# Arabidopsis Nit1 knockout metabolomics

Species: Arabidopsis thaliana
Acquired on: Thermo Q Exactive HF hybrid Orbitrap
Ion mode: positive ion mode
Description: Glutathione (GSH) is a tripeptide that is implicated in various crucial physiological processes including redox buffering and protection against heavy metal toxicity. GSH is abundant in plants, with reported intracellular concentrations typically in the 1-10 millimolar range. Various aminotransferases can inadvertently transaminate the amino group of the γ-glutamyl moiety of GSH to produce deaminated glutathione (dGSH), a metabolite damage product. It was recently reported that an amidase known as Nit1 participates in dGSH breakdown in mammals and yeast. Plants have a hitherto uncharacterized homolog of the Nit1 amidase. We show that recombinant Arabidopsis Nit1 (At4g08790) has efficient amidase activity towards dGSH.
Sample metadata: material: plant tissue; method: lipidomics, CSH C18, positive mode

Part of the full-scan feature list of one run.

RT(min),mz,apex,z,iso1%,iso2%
4.08,939.5495,4.5e6,1,79,38
4.08,780.4809,2.0e6,1,39,-
4.08,752.5324,8.3e5,1,51,-
4.08,816.5765,5.3e5,-,-,-
4.09,214.0778,1.4e6,-,-,-
4.09,219.0478,6.4e5,-,-,-
4.09,757.4875,7.2e5,-,-,-
4.09,427.3939,6.9e5,1,22,-
4.10,561.4523,2.3e6,1,36,-
4.10,768.5641,1.3e6,1,43,-
4.10,722.5345,1.2e6,1,38,-
4.10,366.2643,7.8e5,-,-,-
4.10,206.0896,7.7e5,-,-,-
4.10,761.4627,6.6e5,1,43,-
4.10,695.4652,5.9e5,-,-,-
4.10,698.4754,5.6e5,-,-,-
4.10,561.4886,5.4e5,1,53,-
4.10,838.5465,5.0e5,1,53,-
4.10,748.5478,4.9e5,-,-,-
4.10,597.4890,4.9e5,1,41,-
4.11,403.7706,3.3e6,2,47,-
4.11,806.5331,2.6e6,1,51,-
4.11,300.1449,9.6e5,-,-,-
4.11,717.4479,8.2e5,1,38,-
4.12,301.1412,1.8e6,1,20,-
4.12,214.0803,1.3e6,-,-,-
4.12,413.2666,5.8e5,1,25,-
4.12,214.0742,5.7e5,-,-,-
4.12,408.7735,4.9e5,2,29,-
4.13,163.1330,1.6e6,-,-,-
4.13,232.1198,1.3e6,-,-,-
4.13,214.1021,1.1e6,-,-,-
4.13,436.3426,5.9e5,-,-,-
4.13,776.5209,2.6e6,1,46,-
4.13,750.5058,1.7e6,1,46,16
4.13,792.5570,1.5e6,-,-,-
4.13,795.5034,1.3e6,1,47,-
4.13,156.1133,8.2e5,-,-,-
4.13,258.0979,5.4e5,-,-,-
4.14,712.4927,5.1e6,1,51,12
4.14,776.2329,2.4e6,1,66,64
4.14,724.4919,1.3e6,1,51,-
4.14,533.4577,6.3e5,-,-,-
4.14,182.1275,5.5e5,-,-,-
4.14,738.5303,4.9e5,-,-,-
4.15,909.5549,1.9e6,1,52,-
4.15,521.4571,8.9e5,-,-,-
4.15,968.6319,5.4e5,1,87,-
4.15,767.4853,4.8e6,1,44,-
4.15,904.6000,4.0e6,1,53,15
4.15,188.6313,1.5e6,2,14,-
4.15,812.5805,1.1e6,1,52,-
4.15,188.6367,9.4e5,2,11,-
4.15,806.5550,7.6e5,-,-,-
4.15,188.8820,6.8e5,-,-,-
4.15,716.5249,5.7e5,-,-,-
4.15,190.6287,5.1e5,-,-,-
4.17,698.4762,1.1e6,1,50,-
4.17,214.1056,5.1e5,-,-,-
4.18,686.4759,2.5e6,1,39,-
4.18,670.4698,6.8e5,-,-,-
4.18,772.5468,6.3e5,-,-,-
4.18,551.4248,5.2e5,-,-,-
4.18,545.4728,5.2e5,-,-,-
4.19,810.5380,1.9e6,1,46,17
4.19,435.3600,5.4e5,-,-,-
4.20,569.4571,4.8e6,1,45,-
4.20,191.6333,4.7e6,2,12,-
4.20,309.2426,4.7e6,1,21,-
4.20,191.6389,3.0e6,2,12,-
4.20,793.5587,2.8e6,-,-,-
4.20,191.8840,2.3e6,-,-,-
4.20,199.1888,1.7e6,-,-,-
4.20,787.4767,1.4e6,1,53,-
4.20,191.8896,1.4e6,-,-,-
4.20,788.5447,9.1e5,1,56,-
4.20,731.5114,8.6e5,-,-,-
4.20,599.5046,7.2e5,-,-,-
4.20,447.3474,6.8e5,-,-,-
4.20,934.5706,5.8e5,-,-,-
4.20,749.5196,2.4e6,1,49,-
4.20,307.2271,2.1e6,-,-,-
4.20,767.6163,1.1e6,-,-,-
4.20,836.6269,7.2e5,1,69,-
4.20,146.8641,6.0e5,-,-,-
4.21,808.5581,3.2e6,1,58,-
4.21,337.2740,2.7e6,-,-,-
4.22,547.4726,2.3e6,1,48,-
4.22,736.5145,2.0e6,-,-,-
4.23,780.9549,1.9e6,1,55,-
4.23,195.8878,6.2e5,-,-,-
4.24,257.2113,4.0e6,-,-,-
4.24,184.0736,3.0e6,-,-,-
4.24,439.3786,2.4e6,1,39,-
4.24,124.9999,6.2e5,-,-,-
4.24,792.4172,6.2e5,-,-,-
4.24,768.9586,6.4e5,-,-,-
4.26,961.5883,4.0e6,1,53,-
4.26,239.1534,1.5e6,-,-,-
4.26,239.1608,1.2e6,-,-,-
4.26,239.4045,1.1e6,-,-,-
4.26,239.4114,5.7e5,-,-,-
4.27,686.4771,2.5e6,-,-,-
4.27,739.5103,2.0e6,-,-,-
4.28,451.3575,4.4e6,-,-,-
4.28,261.2215,1.6e6,-,-,-
4.28,925.5304,1.6e6,-,-,-
4.28,153.6223,1.1e6,-,-,-
4.28,353.2690,5.5e5,-,-,-
4.29,337.2743,3.4e6,1,34,-
4.29,757.5236,2.6e6,-,-,-
4.29,153.3678,3.0e6,-,-,-
4.29,333.2426,2.7e6,-,-,-
4.29,630.5090,2.6e6,-,-,-
4.29,153.3717,2.1e6,-,-,-
4.29,503.3739,1.7e6,-,-,-
4.29,543.4057,1.2e6,-,-,-
4.29,153.6188,1.2e6,-,-,-
4.29,822.6001,1.2e6,-,-,-
4.29,198.8897,6.2e5,-,-,-
4.30,819.5720,3.1e6,-,-,-
4.30,758.5269,2.4e6,-,-,-
4.30,862.6414,1.8e6,-,-,-
4.30,792.9833,1.3e6,-,-,-
4.31,792.1612,1.6e6,-,-,-
4.31,431.3520,5.1e5,-,-,-
4.31,417.3155,1.2e6,-,-,-
4.31,818.5827,8.1e5,-,-,-
4.33,425.8016,5.2e6,2,48,-
4.33,918.6145,3.0e6,1,42,-
4.33,767.4849,2.3e6,1,53,-
4.33,190.6286,2.3e6,-,-,-
4.33,143.3693,1.8e6,-,-,-
4.33,190.6340,1.4e6,-,-,-
4.33,143.3728,1.2e6,-,-,-
4.33,791.5642,1.1e6,-,-,-
4.33,190.8796,9.9e5,-,-,-
4.33,143.6203,7.9e5,-,-,-
4.33,185.6316,6.5e5,-,-,-
4.34,790.5622,1.3e6,-,-,-
4.35,556.4577,2.0e6,1,39,-
4.35,416.3891,7.8e5,-,-,-
4.35,143.8733,6.7e5,-,-,-
4.35,213.1365,5.2e5,-,-,-
4.35,143.8766,5.0e5,-,-,-
4.35,447.3477,9.8e5,1,26,-
4.35,857.5165,7.3e5,1,57,-
4.35,569.4360,5.8e5,-,-,-
4.36,598.4919,5.7e5,-,-,-
4.36,233.1124,5.5e5,-,-,-
4.37,214.1021,1.2e6,-,-,-
4.37,816.5171,4.4e6,1,52,16
4.37,184.6236,2.8e6,2,11,-
4.37,184.6288,2.0e6,2,12,-
4.37,641.5147,1.9e6,1,45,-
4.37,752.5224,1.8e6,1,53,-
4.37,774.5649,1.7e6,1,46,-
4.37,184.8743,1.2e6,-,-,-
4.37,184.8795,8.6e5,-,-,-
4.38,716.5684,3.9e6,1,42,11
4.38,926.5371,5.8e5,1,42,-
4.39,760.4870,2.2e6,1,46,17
4.39,341.3055,1.3e6,1,18,-
4.39,944.6313,1.3e6,1,78,19
4.39,217.0888,1.1e6,-,-,-
4.39,549.4884,7.3e5,1,39,-
4.39,411.7863,1.2e6,2,38,-
4.39,159.0305,8.4e5,-,-,-
4.39,214.0994,7.7e5,-,-,-
4.39,445.3680,7.5e5,1,44,-
4.39,702.5050,7.1e5,1,37,-
4.39,702.5502,5.6e5,1,49,-
4.39,427.3786,5.2e5,-,-,-
4.40,822.5654,2.7e6,1,48,15
4.40,930.6164,1.5e6,1,59,25
4.40,949.5870,1.4e6,1,57,22
4.40,438.5038,1.2e6,1,28,-
4.40,854.6278,5.1e5,1,39,-
4.41,188.0550,5.0e5,-,-,-
4.41,785.5186,3.1e6,1,48,15
4.41,935.5719,2.3e6,1,51,21
4.41,905.5796,1.4e6,1,44,-
4.41,214.0778,1.3e6,-,-,-
4.41,214.0803,1.3e6,-,-,-
4.41,771.5021,1.2e6,1,52,-
4.41,219.0477,5.8e5,-,-,-
4.41,961.5865,5.0e5,1,56,-
4.41,160.0230,4.9e5,-,-,-
4.42,205.0862,5.2e6,1,14,-
4.42,911.5718,1.9e6,1,46,14
4.42,601.5196,7.5e5,1,48,9
4.42,281.1654,5.6e5,-,-,-
4.42,214.0743,5.2e5,-,-,-
4.43,324.2173,2.0e6,1,21,-
4.43,301.1412,1.6e6,1,15,-
4.43,782.4975,1.5e6,1,38,14
4.43,436.3426,6.7e5,1,32,-
4.44,404.7785,4.6e6,2,54,-
4.44,808.5498,4.5e6,1,56,16
4.44,693.4477,6.6e5,1,33,-
